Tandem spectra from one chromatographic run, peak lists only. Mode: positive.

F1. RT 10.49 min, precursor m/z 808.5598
185.041	7
201.040	5
203.053	6
331.218	4
348.287	13
418.323	7
526.297	7
640.395	8
806.560	5
808.554	100

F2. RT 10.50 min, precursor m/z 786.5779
161.094	14
190.120	34
191.105	12
208.131	18
306.242	13
606.504	35
607.513	18
768.561	100
769.564	44
770.558	26

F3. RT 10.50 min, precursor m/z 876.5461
226.949	11
348.289	14
471.094	16
523.596	13
641.405	11
692.445	11
808.554	100
809.556	85
810.559	32
828.433	11

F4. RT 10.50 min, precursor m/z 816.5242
111.091	7
226.951	11
430.911	7
476.842	7
498.905	8
695.346	8
748.531	100
749.533	62
750.537	19
771.545	8

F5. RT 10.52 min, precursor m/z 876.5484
175.960	12
226.950	24
313.128	9
611.405	9
628.518	10
640.394	15
719.859	9
808.552	100
809.557	21
810.564	23

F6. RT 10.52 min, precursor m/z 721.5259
226.953	20
257.220	12
260.238	16
315.177	12
447.906	19
546.487	25
708.532	35
718.809	18
719.498	24
721.519	100

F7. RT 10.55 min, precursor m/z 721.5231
158.960	11
226.953	9
362.923	8
528.454	10
546.474	15
546.509	9
703.421	9
718.514	9
719.814	10
721.523	100

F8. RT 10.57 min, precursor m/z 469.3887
172.113	1
200.951	1
283.942	1
439.227	1
466.534	12
466.820	1
467.245	1
467.306	1
467.536	12
469.385	100

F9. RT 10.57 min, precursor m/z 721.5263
176.988	7
226.949	16
349.125	7
546.475	9
614.468	7
685.444	8
718.409	7
718.808	15
719.824	10
721.519	100

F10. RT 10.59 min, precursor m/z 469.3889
368.907	1
378.251	1
402.731	1
442.772	1
466.304	1
466.531	11
467.289	1
467.535	8
467.793	1
469.386	100

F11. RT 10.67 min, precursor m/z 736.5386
226.952	12
430.908	5
498.886	3
514.798	3
522.592	4
558.484	3
572.523	5
574.482	4
734.520	6
736.530	100

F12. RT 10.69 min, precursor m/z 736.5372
158.961	6
226.952	10
362.926	7
430.910	10
494.564	4
573.531	5
734.412	4
734.473	4
734.509	7
736.532	100

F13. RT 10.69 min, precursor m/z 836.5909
203.050	37
226.951	68
362.928	21
460.370	27
494.569	24
566.891	24
610.402	23
640.398	19
702.863	32
836.582	100

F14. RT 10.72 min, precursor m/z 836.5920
226.952	38
430.913	19
460.381	10
494.566	17
566.888	36
634.882	13
668.429	11
702.860	28
834.460	11
836.585	100

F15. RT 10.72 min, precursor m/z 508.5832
135.001	8
142.937	15
144.075	10
274.854	7
306.892	11
414.772	7
441.292	8
451.790	8
506.531	7
508.579	100

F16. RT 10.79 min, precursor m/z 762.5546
120.088	78
210.975	71
226.950	97
226.982	97
377.377	72
465.329	79
522.596	100
652.797	69
675.096	79
743.558	79

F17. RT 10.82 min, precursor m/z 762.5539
226.949	6
334.267	12
350.842	5
430.909	9
463.284	5
522.588	5
567.880	5
714.965	5
760.536	10
762.548	100

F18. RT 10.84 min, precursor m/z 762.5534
156.041	5
158.964	3
185.043	4
226.952	3
251.196	3
312.934	3
334.269	3
487.308	3
760.034	3
762.550	100

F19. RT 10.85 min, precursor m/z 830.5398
226.954	9
281.069	6
359.163	7
489.277	7
725.998	7
762.550	100
763.557	27
764.559	11
785.528	7
827.686	8

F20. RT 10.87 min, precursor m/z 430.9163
144.101	6
149.135	6
158.963	16
166.096	8
226.950	100
228.955	6
292.917	6
296.906	6
320.862	11
428.441	6

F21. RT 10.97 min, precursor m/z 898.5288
158.962	11
226.949	32
290.252	11
293.118	11
417.281	11
420.883	12
480.553	16
762.549	100
763.548	67
764.546	22

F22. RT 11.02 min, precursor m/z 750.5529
158.963	13
226.949	17
586.541	17
709.381	34
710.390	22
711.381	25
712.382	14
748.518	23
748.569	10
750.548	100

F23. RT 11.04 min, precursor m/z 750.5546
226.952	8
430.916	6
586.543	10
587.552	5
709.380	19
710.388	10
711.385	17
712.386	10
748.536	9
750.550	100

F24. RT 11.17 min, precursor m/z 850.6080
201.037	18
203.053	14
226.949	31
294.935	12
362.928	15
390.333	23
430.911	17
474.387	20
682.453	20
850.599	100

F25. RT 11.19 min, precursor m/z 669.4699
158.959	13
226.951	39
294.934	10
301.712	9
362.924	33
430.914	24
566.888	11
666.996	13
667.255	10
669.465	100

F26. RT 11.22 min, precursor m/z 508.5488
226.949	6
254.109	5
256.264	11
257.262	7
441.295	12
442.294	5
471.095	5
506.381	7
506.566	9
508.548	100

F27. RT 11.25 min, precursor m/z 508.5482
226.951	4
256.258	3
257.267	3
306.892	5
371.159	3
439.149	3
441.299	5
453.788	3
506.561	3
508.545	100

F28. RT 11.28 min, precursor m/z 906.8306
226.951	100
362.925	23
430.916	41
498.901	21
566.885	18
634.873	54
702.861	40
770.843	31
836.588	19
838.842	26

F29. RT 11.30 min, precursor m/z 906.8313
226.951	100
362.920	31
430.914	24
566.878	17
582.554	17
634.876	29
708.815	11
710.482	11
711.486	12
794.493	11

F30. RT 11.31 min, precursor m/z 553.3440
256.259	7
441.208	21
497.277	100
498.279	34
499.275	8
508.545	28
509.551	7
532.460	7
550.623	22
551.635	9

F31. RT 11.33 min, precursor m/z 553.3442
282.305	7
441.212	18
441.298	6
497.276	100
498.280	23
499.280	13
508.541	10
509.548	5
538.300	8
550.626	10

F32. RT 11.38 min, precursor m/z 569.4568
158.962	27
205.104	12
226.950	54
294.936	15
362.922	60
430.912	23
530.525	29
531.523	19
567.638	12
569.453	100

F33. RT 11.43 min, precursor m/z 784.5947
124.096	8
158.974	8
226.948	14
277.138	7
442.866	7
466.545	6
583.886	7
720.537	10
781.061	7
784.592	100

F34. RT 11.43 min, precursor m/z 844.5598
226.950	19
294.942	8
405.348	8
465.522	9
713.375	9
776.564	100
777.568	57
778.568	15
779.132	10
844.560	11

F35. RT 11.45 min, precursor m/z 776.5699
348.285	3
418.334	1
431.940	1
494.313	2
494.564	1
607.298	1
772.857	1
773.516	1
773.554	1
776.568	100

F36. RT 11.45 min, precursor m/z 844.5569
237.192	4
430.923	6
709.380	5
776.565	100
777.568	53
778.570	18
779.569	8
779.608	6
798.553	8
800.570	6

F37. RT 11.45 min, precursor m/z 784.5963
122.099	5
278.131	6
430.923	9
561.474	7
582.921	7
610.782	5
780.579	9
781.527	5
782.068	6
784.594	100

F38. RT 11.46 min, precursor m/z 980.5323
158.960	8
430.908	12
776.567	100
777.567	22
778.563	15
844.534	9
845.556	9
934.519	9
934.696	8
935.529	12

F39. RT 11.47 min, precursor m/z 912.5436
490.412	5
494.562	13
634.887	6
736.436	5
776.568	100
777.570	27
778.569	12
779.580	9
840.666	5
909.660	6

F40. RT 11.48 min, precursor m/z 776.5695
185.038	1
226.949	1
348.286	2
371.102	1
418.329	1
419.326	1
614.507	1
615.512	1
774.546	1
776.566	100

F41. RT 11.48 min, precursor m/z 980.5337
158.966	18
226.953	19
776.564	100
777.562	58
778.569	29
784.605	16
798.541	32
799.546	14
844.554	12
934.540	15

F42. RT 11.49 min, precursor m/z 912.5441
198.954	6
226.948	15
227.953	11
339.289	7
430.918	6
494.555	12
497.324	7
776.565	100
777.568	56
778.571	14

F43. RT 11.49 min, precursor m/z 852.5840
226.951	39
434.356	9
505.865	9
510.221	9
687.288	9
784.590	100
785.593	55
786.835	9
848.119	9
852.577	17

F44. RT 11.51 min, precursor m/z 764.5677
226.947	21
264.263	17
265.248	17
282.281	16
430.902	17
582.552	29
600.555	59
601.557	41
762.542	15
764.558	100

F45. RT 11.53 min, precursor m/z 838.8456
158.963	29
226.950	100
362.921	23
430.912	28
566.885	46
567.879	15
634.877	23
660.596	16
702.864	22
776.562	35

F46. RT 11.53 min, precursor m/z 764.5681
218.915	14
282.273	14
366.907	12
370.312	11
498.902	11
582.548	17
600.550	40
601.553	23
762.536	27
764.561	100

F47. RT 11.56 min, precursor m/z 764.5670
226.950	17
265.252	7
463.798	8
472.908	6
600.556	17
601.552	10
639.804	7
704.678	7
762.547	13
764.563	100

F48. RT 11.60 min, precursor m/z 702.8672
159.001	12
227.005	66
363.009	24
431.016	100
432.016	12
499.016	24
567.022	21
635.023	11
699.148	31
699.647	14

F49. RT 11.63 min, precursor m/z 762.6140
227.057	17
433.443	11
489.102	11
564.793	11
582.813	30
583.822	16
600.842	100
601.844	40
602.848	14
759.044	14

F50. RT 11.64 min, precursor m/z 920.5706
227.062	11
244.049	7
321.040	8
363.090	9
431.119	9
612.586	7
678.741	9
784.959	100
785.965	58
786.964	11

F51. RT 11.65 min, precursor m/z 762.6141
165.125	9
264.326	9
265.310	11
268.331	9
282.344	36
300.359	21
582.679	26
583.686	12
600.697	100
601.698	50

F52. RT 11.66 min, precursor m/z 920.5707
217.164	6
227.001	15
343.001	6
465.340	8
623.524	6
720.638	8
771.039	8
784.773	100
785.778	44
786.778	16

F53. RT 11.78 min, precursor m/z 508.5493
226.949	5
257.267	5
284.297	8
289.862	5
441.296	16
474.298	6
475.296	5
505.430	6
506.534	7
508.552	100

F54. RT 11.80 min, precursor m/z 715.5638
226.950	84
294.947	39
320.862	38
401.311	69
402.317	64
442.863	41
447.886	37
473.333	100
650.440	42
713.421	38

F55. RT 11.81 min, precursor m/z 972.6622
158.961	14
226.950	100
362.929	22
430.918	13
498.892	12
768.604	14
769.595	11
770.831	13
838.819	20
972.652	22

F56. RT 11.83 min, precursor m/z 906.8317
158.963	25
226.951	100
362.924	30
430.910	22
494.563	17
498.902	25
566.888	16
594.507	18
702.871	37
770.852	32

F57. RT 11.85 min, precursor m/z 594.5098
184.885	12
186.992	10
226.951	25
320.866	14
362.920	29
435.258	10
539.588	11
555.339	11
592.433	11
594.505	100

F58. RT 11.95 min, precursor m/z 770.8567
158.963	45
226.952	100
362.924	50
430.913	83
498.902	65
566.890	34
634.873	26
700.389	16
702.444	18
768.601	77

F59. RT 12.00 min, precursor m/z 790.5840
158.963	6
226.950	11
362.925	4
430.913	4
498.900	4
515.902	4
594.398	4
658.408	6
788.627	4
790.579	100

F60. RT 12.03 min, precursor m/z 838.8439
158.967	14
226.949	100
227.954	14
362.923	19
430.908	33
498.903	20
566.893	47
634.872	22
702.438	16
702.866	27

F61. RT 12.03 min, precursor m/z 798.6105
158.964	11
184.891	6
226.951	12
348.118	7
362.924	8
430.930	8
432.348	5
566.895	7
634.877	7
798.605	100

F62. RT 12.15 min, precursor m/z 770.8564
142.937	15
158.963	13
226.950	100
362.925	37
430.912	29
498.902	47
566.889	19
634.872	21
702.865	12
703.439	15

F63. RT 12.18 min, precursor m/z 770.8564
158.961	32
226.951	100
362.104	19
362.927	22
430.911	27
498.899	34
566.886	28
634.879	23
702.428	15
702.859	20

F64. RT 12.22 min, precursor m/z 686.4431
226.950	29
334.125	11
348.123	40
349.130	13
362.925	16
566.900	17
683.510	30
684.432	13
684.503	28
686.443	100

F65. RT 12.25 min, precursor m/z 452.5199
126.012	8
147.110	8
216.923	6
228.952	6
235.121	7
254.281	8
316.171	6
337.331	7
386.366	7
452.516	100

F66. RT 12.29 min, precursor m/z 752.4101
226.953	10
348.121	14
686.439	17
693.336	12
709.381	100
710.383	50
711.377	43
712.390	23
749.507	12
749.577	13

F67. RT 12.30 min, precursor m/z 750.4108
348.125	7
685.439	10
687.443	9
695.367	7
709.379	100
710.383	26
711.380	31
712.381	28
746.847	10
748.590	9

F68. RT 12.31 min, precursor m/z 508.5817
256.257	8
280.868	13
322.994	9
372.160	9
430.306	8
441.303	8
445.003	8
506.574	9
506.854	8
508.580	100

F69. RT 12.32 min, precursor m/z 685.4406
684.425	1
685.314	1
685.436	100

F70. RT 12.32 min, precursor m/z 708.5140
439.200	17
494.571	15
495.263	100
496.262	37
551.324	60
608.399	19
663.451	92
664.454	27
705.463	17
708.508	92

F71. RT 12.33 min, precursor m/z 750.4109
346.115	5
685.436	18
686.438	8
693.351	9
709.380	100
710.381	36
711.380	56
712.381	17
713.390	5
748.484	6

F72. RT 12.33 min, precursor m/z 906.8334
158.962	15
226.949	100
362.924	16
498.904	28
566.885	17
634.877	23
687.438	12
702.433	15
702.854	18
770.850	29

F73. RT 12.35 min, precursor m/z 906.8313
226.949	100
362.928	27
430.914	44
498.897	29
566.892	27
634.878	60
702.863	20
703.848	21
770.848	39
838.838	17

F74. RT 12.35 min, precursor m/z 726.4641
685.436	100
686.439	45
687.442	11
688.446	1

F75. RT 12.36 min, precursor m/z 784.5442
118.120	34
122.095	100
123.090	34
124.088	21
125.095	11
226.950	23
683.244	11
685.434	56
686.438	44
687.454	12

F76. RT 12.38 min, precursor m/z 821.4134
157.097	10
161.104	14
251.116	11
348.114	16
362.928	15
634.866	11
685.430	100
686.444	39
687.440	10
773.867	11

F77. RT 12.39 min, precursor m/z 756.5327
226.949	18
685.429	54
686.440	64
687.450	24
711.375	100
712.379	84
713.386	49
753.419	20
754.423	22
756.531	41

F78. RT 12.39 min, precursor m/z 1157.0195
226.950	21
362.918	12
491.282	7
494.565	100
495.566	19
498.894	17
499.388	10
685.438	9
702.876	7
1157.005	8

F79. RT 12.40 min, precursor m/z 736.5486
158.964	23
226.952	100
294.929	19
362.925	17
430.917	35
431.918	14
498.898	23
566.882	19
666.438	17
736.552	14

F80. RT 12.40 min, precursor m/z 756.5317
226.949	31
685.426	54
686.436	50
687.432	14
711.375	100
712.384	93
713.385	25
753.413	19
754.425	15
756.526	34

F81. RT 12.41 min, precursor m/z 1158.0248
226.950	36
494.564	100
494.822	7
495.566	63
496.577	10
498.900	10
583.984	7
702.437	8
1002.879	7
1158.010	17

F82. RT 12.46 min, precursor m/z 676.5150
336.916	15
348.121	19
395.191	22
608.525	100
608.604	18
609.526	28
610.510	19
630.516	16
674.429	16
674.514	17

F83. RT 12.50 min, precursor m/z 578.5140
198.958	10
214.151	10
224.878	11
226.952	24
242.926	13
540.978	10
575.376	10
575.490	16
576.457	10
578.515	100

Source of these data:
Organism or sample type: Cyanobacteria
Acquired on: maXis
Preparation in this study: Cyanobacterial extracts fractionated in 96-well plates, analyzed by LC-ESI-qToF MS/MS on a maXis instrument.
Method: LC-ESI-qToF MS/MS, maXis
Project: Cyanobacteria
Accession: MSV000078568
